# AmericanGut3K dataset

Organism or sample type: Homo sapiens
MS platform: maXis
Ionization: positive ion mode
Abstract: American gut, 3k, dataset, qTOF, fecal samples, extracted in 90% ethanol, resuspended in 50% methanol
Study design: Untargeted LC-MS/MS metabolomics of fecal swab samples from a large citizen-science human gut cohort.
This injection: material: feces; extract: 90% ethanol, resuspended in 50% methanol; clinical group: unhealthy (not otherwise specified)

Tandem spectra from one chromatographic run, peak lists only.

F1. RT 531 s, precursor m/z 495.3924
98.984 -- 1.000
116.996 -- 0.027
267.170 -- 0.193
435.284 -- 0.029
435.362 -- 0.180
436.352 -- 0.045
437.369 -- 0.026
457.338 -- 0.047
492.557 -- 0.025
495.400 -- 0.023

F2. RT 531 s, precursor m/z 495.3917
85.098 -- 0.048
98.983 -- 1.000
116.992 -- 0.082
267.171 -- 0.170
435.355 -- 0.118
436.362 -- 0.025
457.343 -- 0.068
492.435 -- 0.035
493.447 -- 0.039

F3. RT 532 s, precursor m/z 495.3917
98.983 -- 1.000
116.993 -- 0.054
267.171 -- 0.233
268.168 -- 0.041
435.359 -- 0.244
436.371 -- 0.065
457.337 -- 0.056
475.403 -- 0.029
493.442 -- 0.031

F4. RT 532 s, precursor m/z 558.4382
98.983 -- 0.072
115.073 -- 0.044
117.090 -- 0.186
123.092 -- 0.173
124.085 -- 1.000
125.085 -- 0.083
126.067 -- 0.185
137.129 -- 0.047
175.135 -- 0.112
215.145 -- 0.056
255.162 -- 0.059
262.253 -- 0.046
541.482 -- 0.076
556.426 -- 0.053

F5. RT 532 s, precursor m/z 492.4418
98.983 -- 1.000
116.993 -- 0.071
262.249 -- 0.034
267.170 -- 0.380
311.295 -- 0.027
365.161 -- 0.027
433.864 -- 0.027
435.354 -- 0.137
436.376 -- 0.038
442.228 -- 0.034
457.396 -- 0.028
475.412 -- 0.029
490.454 -- 0.045
492.441 -- 0.039

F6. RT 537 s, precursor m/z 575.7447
115.076 -- 0.199
117.090 -- 0.625
175.131 -- 1.000
186.122 -- 0.349
204.153 -- 0.160
215.143 -- 0.352
234.173 -- 0.147
273.186 -- 0.150
279.227 -- 0.163
352.248 -- 0.397
389.247 -- 0.153
477.326 -- 0.137
559.474 -- 0.238
573.392 -- 0.156

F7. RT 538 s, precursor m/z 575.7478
81.032 -- 0.228
99.079 -- 0.261
117.090 -- 0.895
175.133 -- 1.000
186.121 -- 0.380
215.138 -- 0.267
233.174 -- 0.360
319.262 -- 0.191
334.244 -- 0.208
349.263 -- 0.198
352.249 -- 0.234
558.455 -- 0.214
559.476 -- 0.310
573.440 -- 0.234

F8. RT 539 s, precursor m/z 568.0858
99.081 -- 0.196
108.086 -- 0.368
117.089 -- 0.661
137.104 -- 0.155
175.135 -- 1.000
233.171 -- 0.348
262.253 -- 0.447
282.276 -- 0.193
291.216 -- 0.199
309.322 -- 0.152
310.310 -- 0.471
518.495 -- 0.167
548.507 -- 0.310
565.570 -- 0.550

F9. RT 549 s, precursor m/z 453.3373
98.983 -- 0.358
121.100 -- 0.086
149.132 -- 0.073
155.143 -- 0.118
187.034 -- 1.000
188.039 -- 0.118
265.254 -- 0.527
266.258 -- 0.077
268.144 -- 0.077
282.297 -- 0.144
283.263 -- 0.217
419.401 -- 0.083
451.371 -- 0.089
453.340 -- 0.850

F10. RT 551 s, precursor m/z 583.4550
132.054 -- 0.013
263.233 -- 0.024
289.211 -- 0.013
299.307 -- 0.014
369.378 -- 0.015
558.028 -- 0.015
562.488 -- 0.018
563.534 -- 0.018
580.064 -- 0.014
580.523 -- 0.023
581.222 -- 0.017
581.408 -- 0.032
581.917 -- 0.033
583.456 -- 1.000

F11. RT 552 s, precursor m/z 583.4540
117.092 -- 0.043
167.134 -- 0.025
175.133 -- 0.063
233.181 -- 0.041
282.258 -- 0.030
299.257 -- 0.030
319.129 -- 0.031
580.553 -- 0.036
580.915 -- 0.033
581.249 -- 0.025
581.356 -- 0.029
581.408 -- 0.037
581.435 -- 0.035
583.457 -- 1.000

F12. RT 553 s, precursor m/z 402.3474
127.148 -- 0.053
136.052 -- 0.063
137.058 -- 0.152
150.095 -- 0.084
162.069 -- 0.065
163.077 -- 0.109
177.089 -- 0.080
191.107 -- 0.093
193.121 -- 0.057
235.242 -- 0.057
283.119 -- 0.061
400.325 -- 0.109
400.360 -- 0.122
402.347 -- 1.000

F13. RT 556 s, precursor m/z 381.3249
157.100 -- 0.018
171.092 -- 0.022
172.097 -- 0.035
173.106 -- 0.029
174.112 -- 0.026
185.107 -- 0.034
186.116 -- 0.028
187.121 -- 0.298
188.126 -- 0.061
199.122 -- 0.076
213.136 -- 0.022
227.156 -- 0.024
366.296 -- 0.065
381.325 -- 1.000

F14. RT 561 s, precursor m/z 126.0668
125.041 -- 0.042
125.085 -- 1.000
126.065 -- 0.805
126.126 -- 0.037

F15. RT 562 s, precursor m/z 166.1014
83.059 -- 0.049
84.042 -- 0.106
124.058 -- 0.023
124.086 -- 1.000
125.072 -- 0.232
125.104 -- 0.025
126.009 -- 0.029
148.089 -- 0.041
149.056 -- 0.046
150.063 -- 0.034

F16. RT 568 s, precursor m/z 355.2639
81.068 -- 0.075
95.083 -- 0.092
97.066 -- 0.090
105.073 -- 0.075
133.100 -- 0.078
150.135 -- 0.070
157.096 -- 0.073
185.094 -- 0.066
199.146 -- 0.097
213.162 -- 0.206
245.155 -- 0.063
254.204 -- 0.087
259.165 -- 0.080
355.265 -- 1.000

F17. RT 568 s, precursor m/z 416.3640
108.051 -- 0.073
119.085 -- 0.076
135.084 -- 0.073
137.063 -- 0.085
150.069 -- 0.330
151.076 -- 0.588
152.084 -- 0.103
163.117 -- 0.097
191.108 -- 0.118
199.102 -- 0.079
247.812 -- 0.085
323.268 -- 0.082
413.295 -- 0.085
416.365 -- 1.000

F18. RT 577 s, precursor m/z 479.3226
82.034 -- 0.062
98.984 -- 0.697
124.936 -- 0.177
155.015 -- 0.076
173.087 -- 0.050
267.173 -- 0.153
311.136 -- 0.062
315.187 -- 0.060
356.194 -- 0.062
409.159 -- 0.050
431.352 -- 0.069
435.363 -- 0.119
436.359 -- 0.086
479.322 -- 1.000

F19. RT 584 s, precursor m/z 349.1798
136.074 -- 0.033
149.105 -- 0.038
199.166 -- 0.031
262.133 -- 0.036
347.135 -- 0.045
347.304 -- 0.057
347.347 -- 0.247
349.184 -- 1.000

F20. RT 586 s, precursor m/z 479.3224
98.983 -- 0.334
100.986 -- 0.035
122.104 -- 0.038
124.938 -- 0.077
161.131 -- 0.035
267.063 -- 0.045
267.170 -- 0.097
311.141 -- 0.134
366.348 -- 0.035
435.347 -- 0.063
476.414 -- 0.052
476.494 -- 0.044
477.286 -- 0.072
479.322 -- 1.000

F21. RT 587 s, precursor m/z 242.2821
127.091 -- 0.057
130.087 -- 0.048
149.132 -- 0.052
162.046 -- 0.052
174.101 -- 0.036
200.112 -- 0.032
202.148 -- 0.039
203.126 -- 0.043
242.284 -- 1.000

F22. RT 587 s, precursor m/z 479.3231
98.983 -- 0.302
99.116 -- 0.036
142.946 -- 0.048
240.198 -- 0.034
244.127 -- 0.047
267.162 -- 0.036
303.199 -- 0.038
311.094 -- 0.058
311.135 -- 0.181
414.337 -- 0.033
431.352 -- 0.058
435.380 -- 0.088
436.364 -- 0.054
479.323 -- 1.000

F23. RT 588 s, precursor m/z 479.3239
98.983 -- 0.239
124.937 -- 0.232
177.113 -- 0.102
267.171 -- 0.027
268.179 -- 0.067
286.186 -- 0.031
311.135 -- 0.064
320.292 -- 0.027
419.246 -- 0.033
431.046 -- 0.046
435.349 -- 0.031
436.362 -- 0.087
477.451 -- 0.038
479.323 -- 1.000

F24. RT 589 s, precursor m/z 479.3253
98.984 -- 0.253
116.997 -- 0.019
124.934 -- 0.022
141.090 -- 0.027
147.911 -- 0.018
267.139 -- 0.017
267.174 -- 0.016
311.119 -- 0.020
329.142 -- 0.016
435.299 -- 0.018
435.359 -- 0.056
476.415 -- 0.018
477.416 -- 0.044
479.324 -- 1.000

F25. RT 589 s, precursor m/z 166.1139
83.061 -- 0.034
84.040 -- 0.054
97.075 -- 0.026
109.078 -- 0.034
124.086 -- 1.000
125.066 -- 0.087
125.085 -- 0.083
147.096 -- 0.025
148.089 -- 0.097
149.070 -- 0.025

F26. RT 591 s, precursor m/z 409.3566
171.094 -- 0.062
172.097 -- 0.071
187.122 -- 0.452
188.116 -- 0.062
194.196 -- 0.059
199.119 -- 0.068
264.103 -- 0.056
269.913 -- 0.110
272.929 -- 0.056
364.376 -- 0.051
377.142 -- 0.056
407.178 -- 0.088
407.399 -- 0.054
409.357 -- 1.000

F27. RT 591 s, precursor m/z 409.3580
118.064 -- 0.032
161.101 -- 0.042
186.105 -- 0.036
187.124 -- 0.151
214.140 -- 0.036
267.188 -- 0.029
271.158 -- 0.029
287.194 -- 0.032
290.288 -- 0.033
305.160 -- 0.036
350.191 -- 0.037
351.191 -- 0.035
407.232 -- 0.043
409.358 -- 1.000

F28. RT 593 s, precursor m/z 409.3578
81.087 -- 0.037
171.090 -- 0.043
185.104 -- 0.033
186.115 -- 0.075
187.121 -- 0.341
188.071 -- 0.043
188.124 -- 0.033
199.121 -- 0.151
213.153 -- 0.046
256.180 -- 0.033
291.159 -- 0.033
364.171 -- 0.033
407.220 -- 0.047
409.357 -- 1.000

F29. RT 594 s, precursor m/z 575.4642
121.093 -- 0.035
168.037 -- 0.034
259.240 -- 0.031
287.294 -- 0.034
298.308 -- 0.040
314.298 -- 0.038
351.256 -- 0.037
393.195 -- 0.037
507.368 -- 0.037
558.551 -- 0.048
561.533 -- 0.032
572.434 -- 0.034
573.367 -- 0.068
575.463 -- 1.000

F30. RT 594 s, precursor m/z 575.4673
83.045 -- 0.071
101.073 -- 0.102
111.091 -- 0.071
117.093 -- 0.088
145.106 -- 0.116
337.093 -- 0.080
339.154 -- 0.085
507.366 -- 0.080
508.369 -- 0.071
527.353 -- 0.142
547.369 -- 0.088
572.430 -- 0.094
573.366 -- 0.210
575.465 -- 1.000

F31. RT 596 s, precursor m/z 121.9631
95.061 -- 0.212
121.964 -- 1.000

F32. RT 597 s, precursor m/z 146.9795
104.041 -- 0.043
106.979 -- 0.032
121.966 -- 0.030
123.964 -- 1.000
133.959 -- 0.208
146.979 -- 0.372

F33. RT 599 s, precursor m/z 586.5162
152.111 -- 0.057
154.114 -- 0.108
235.165 -- 0.065
280.299 -- 0.083
298.311 -- 0.099
479.334 -- 0.066
566.552 -- 0.129
567.548 -- 0.085
583.405 -- 0.093
583.478 -- 0.110
583.897 -- 0.085
584.401 -- 0.093
584.562 -- 0.461
586.511 -- 1.000

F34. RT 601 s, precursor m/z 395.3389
158.962 -- 0.088
163.083 -- 0.083
186.115 -- 0.064
187.088 -- 0.050
187.112 -- 0.152
190.011 -- 0.064
199.125 -- 0.069
201.128 -- 0.069
226.948 -- 0.052
250.017 -- 0.058
393.210 -- 1.000
393.267 -- 0.080
393.308 -- 0.066
395.341 -- 0.986

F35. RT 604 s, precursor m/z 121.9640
114.741 -- 0.130
121.965 -- 1.000

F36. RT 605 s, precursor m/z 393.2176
90.969 -- 0.329
101.072 -- 0.418
173.102 -- 0.342
199.114 -- 0.367
213.136 -- 0.316
225.113 -- 0.405
226.954 -- 1.000
252.274 -- 0.380
292.850 -- 0.430
307.313 -- 0.342
337.173 -- 0.304
377.759 -- 0.354
391.128 -- 0.430
391.280 -- 0.304

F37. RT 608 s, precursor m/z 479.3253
86.103 -- 0.040
98.984 -- 0.067
124.937 -- 0.058
166.156 -- 0.034
185.110 -- 0.026
267.173 -- 0.027
311.130 -- 0.106
312.137 -- 0.035
431.366 -- 0.032
464.373 -- 0.027
476.292 -- 0.046
477.291 -- 0.040
477.380 -- 0.032
479.324 -- 1.000

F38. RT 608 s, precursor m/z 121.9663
80.940 -- 0.108
105.068 -- 0.087
121.966 -- 1.000

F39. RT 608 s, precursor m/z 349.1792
167.069 -- 0.048
179.094 -- 0.038
258.139 -- 0.030
268.067 -- 0.029
347.154 -- 0.070
347.335 -- 0.086
349.181 -- 1.000

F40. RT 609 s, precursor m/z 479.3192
98.985 -- 0.055
124.939 -- 0.094
148.048 -- 0.039
204.988 -- 0.027
267.177 -- 0.076
311.069 -- 0.030
311.135 -- 0.200
329.138 -- 0.029
334.243 -- 0.037
459.262 -- 0.029
476.292 -- 0.048
477.414 -- 0.080
477.448 -- 0.029
479.318 -- 1.000

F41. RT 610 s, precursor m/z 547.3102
158.959 -- 0.089
165.089 -- 0.144
166.089 -- 0.103
208.886 -- 0.096
215.166 -- 0.089
237.163 -- 0.107
282.290 -- 0.127
479.322 -- 1.000
480.324 -- 0.399
481.283 -- 0.093
544.403 -- 0.192
545.367 -- 0.258
545.490 -- 0.093
547.318 -- 0.192

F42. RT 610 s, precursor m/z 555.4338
90.977 -- 0.177
124.085 -- 0.101
227.202 -- 0.125
264.265 -- 0.421
265.266 -- 0.088
268.300 -- 0.137
270.244 -- 0.091
273.173 -- 0.162
278.282 -- 0.393
282.273 -- 0.113
327.228 -- 0.195
534.527 -- 0.412
552.665 -- 0.113
555.434 -- 1.000

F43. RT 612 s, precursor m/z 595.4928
99.083 -- 0.043
299.062 -- 0.071
323.203 -- 0.057
338.359 -- 0.053
443.827 -- 0.036
479.044 -- 0.038
536.259 -- 0.055
575.214 -- 0.038
575.394 -- 0.048
592.465 -- 0.096
593.320 -- 0.041
593.458 -- 0.038
593.956 -- 0.038
595.490 -- 1.000

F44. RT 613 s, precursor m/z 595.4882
105.066 -- 0.678
165.109 -- 0.446
200.109 -- 0.411
231.038 -- 0.357
273.177 -- 0.393
279.234 -- 0.375
292.148 -- 0.518
525.279 -- 1.000
533.629 -- 0.446
537.307 -- 0.553
546.475 -- 0.393
574.519 -- 0.375
584.846 -- 0.518
586.186 -- 0.375

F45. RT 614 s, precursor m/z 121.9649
96.078 -- 0.087
121.964 -- 1.000

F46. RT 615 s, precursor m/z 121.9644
121.060 -- 0.127
121.964 -- 1.000
122.054 -- 0.051
122.071 -- 0.234
122.093 -- 0.280

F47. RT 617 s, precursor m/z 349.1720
245.117 -- 0.284
263.158 -- 0.392
347.131 -- 0.297
347.162 -- 0.838
347.342 -- 1.000

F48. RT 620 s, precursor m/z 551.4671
136.085 -- 0.081
230.163 -- 0.111
268.298 -- 0.072
298.343 -- 0.096
371.082 -- 0.072
440.997 -- 0.084
481.281 -- 0.081
530.598 -- 0.096
534.537 -- 0.114
536.549 -- 0.108
548.325 -- 0.078
548.391 -- 0.108
549.540 -- 0.114
551.467 -- 1.000

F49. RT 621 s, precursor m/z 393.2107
227.208 -- 0.048
228.208 -- 0.055
335.185 -- 0.037
352.097 -- 0.055
391.186 -- 0.103
391.368 -- 0.103
393.209 -- 1.000

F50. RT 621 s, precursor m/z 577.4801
83.085 -- 0.068
111.118 -- 0.080
179.141 -- 0.047
281.246 -- 0.052
344.229 -- 0.056
456.425 -- 0.056
531.020 -- 0.056
560.533 -- 0.066
574.173 -- 0.063
574.403 -- 0.167
574.482 -- 0.101
575.378 -- 0.279
575.550 -- 0.103
577.483 -- 1.000

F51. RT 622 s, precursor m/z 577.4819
97.107 -- 0.053
99.077 -- 0.035
101.075 -- 0.050
123.079 -- 0.035
263.250 -- 0.048
327.224 -- 0.032
451.207 -- 0.045
509.361 -- 0.033
556.357 -- 0.033
574.370 -- 0.040
574.512 -- 0.068
575.382 -- 0.317
575.541 -- 0.058
577.482 -- 1.000

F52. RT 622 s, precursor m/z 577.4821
155.032 -- 0.042
186.123 -- 0.047
203.135 -- 0.047
233.027 -- 0.045
249.060 -- 0.044
429.366 -- 0.045
496.075 -- 0.047
521.285 -- 0.049
574.367 -- 0.055
574.405 -- 0.064
574.443 -- 0.067
575.369 -- 0.216
575.408 -- 0.195
577.480 -- 1.000

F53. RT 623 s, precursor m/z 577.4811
125.069 -- 0.034
148.092 -- 0.028
149.131 -- 0.030
379.965 -- 0.047
433.004 -- 0.034
435.029 -- 0.030
509.048 -- 0.026
519.522 -- 0.032
539.025 -- 0.035
560.492 -- 0.033
574.365 -- 0.046
574.512 -- 0.080
575.399 -- 0.129
577.481 -- 1.000

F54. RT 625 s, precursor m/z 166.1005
84.042 -- 0.045
123.078 -- 0.039
124.086 -- 1.000
125.073 -- 0.027
148.082 -- 0.055
149.082 -- 0.055
151.005 -- 0.028

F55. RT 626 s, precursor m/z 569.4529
97.098 -- 0.078
135.105 -- 0.102
204.985 -- 0.075
226.947 -- 0.087
253.967 -- 0.075
287.194 -- 0.160
327.231 -- 0.380
328.230 -- 0.178
548.489 -- 0.075
549.532 -- 0.099
566.564 -- 0.241
567.234 -- 0.096
567.369 -- 0.081
569.452 -- 1.000

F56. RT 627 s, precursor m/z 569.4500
82.944 -- 0.029
101.071 -- 0.034
227.195 -- 0.041
229.188 -- 0.034
282.267 -- 0.043
287.196 -- 0.203
288.199 -- 0.041
309.280 -- 0.045
311.295 -- 0.031
327.231 -- 0.284
328.224 -- 0.051
566.857 -- 0.036
567.476 -- 0.049
569.453 -- 1.000

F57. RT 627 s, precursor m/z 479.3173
81.071 -- 0.040
152.078 -- 0.037
242.283 -- 0.030
290.294 -- 0.051
300.231 -- 0.040
333.120 -- 0.040
343.222 -- 0.068
345.233 -- 0.051
435.274 -- 0.041
455.997 -- 0.030
475.833 -- 0.035
476.285 -- 0.032
476.415 -- 0.037
479.323 -- 1.000

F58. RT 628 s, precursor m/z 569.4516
130.918 -- 0.015
177.117 -- 0.015
283.254 -- 0.023
287.154 -- 0.016
287.195 -- 0.199
288.197 -- 0.040
309.274 -- 0.015
327.227 -- 0.207
328.228 -- 0.098
531.543 -- 0.017
548.523 -- 0.016
566.548 -- 0.020
567.500 -- 0.037
569.450 -- 1.000

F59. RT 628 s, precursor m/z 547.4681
95.084 -- 0.045
117.084 -- 0.056
137.127 -- 0.067
254.287 -- 0.050
258.004 -- 0.058
443.246 -- 0.058
468.777 -- 0.050
479.331 -- 0.317
479.577 -- 0.045
480.344 -- 0.095
534.532 -- 0.048
544.392 -- 0.061
545.375 -- 0.056
547.468 -- 1.000

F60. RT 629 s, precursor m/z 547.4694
116.069 -- 0.049
136.093 -- 0.037
165.079 -- 0.055
204.147 -- 0.039
284.299 -- 0.050
371.268 -- 0.038
382.982 -- 0.037
479.325 -- 0.269
479.471 -- 0.043
480.318 -- 0.098
517.319 -- 0.034
544.395 -- 0.041
545.367 -- 0.079
547.471 -- 1.000

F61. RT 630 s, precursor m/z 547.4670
101.075 -- 0.101
149.061 -- 0.076
165.092 -- 0.083
311.128 -- 0.073
336.272 -- 0.076
376.459 -- 0.125
415.858 -- 0.146
479.012 -- 0.097
479.315 -- 0.444
480.331 -- 0.153
482.279 -- 0.059
544.561 -- 0.062
545.373 -- 0.184
547.468 -- 1.000

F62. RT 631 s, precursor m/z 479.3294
124.937 -- 0.045
190.986 -- 0.039
211.059 -- 0.053
219.129 -- 0.030
254.254 -- 0.036
301.145 -- 0.065
311.130 -- 0.056
398.975 -- 0.033
431.323 -- 0.032
460.291 -- 0.032
462.407 -- 0.042
476.428 -- 0.036
476.962 -- 0.030
479.323 -- 1.000
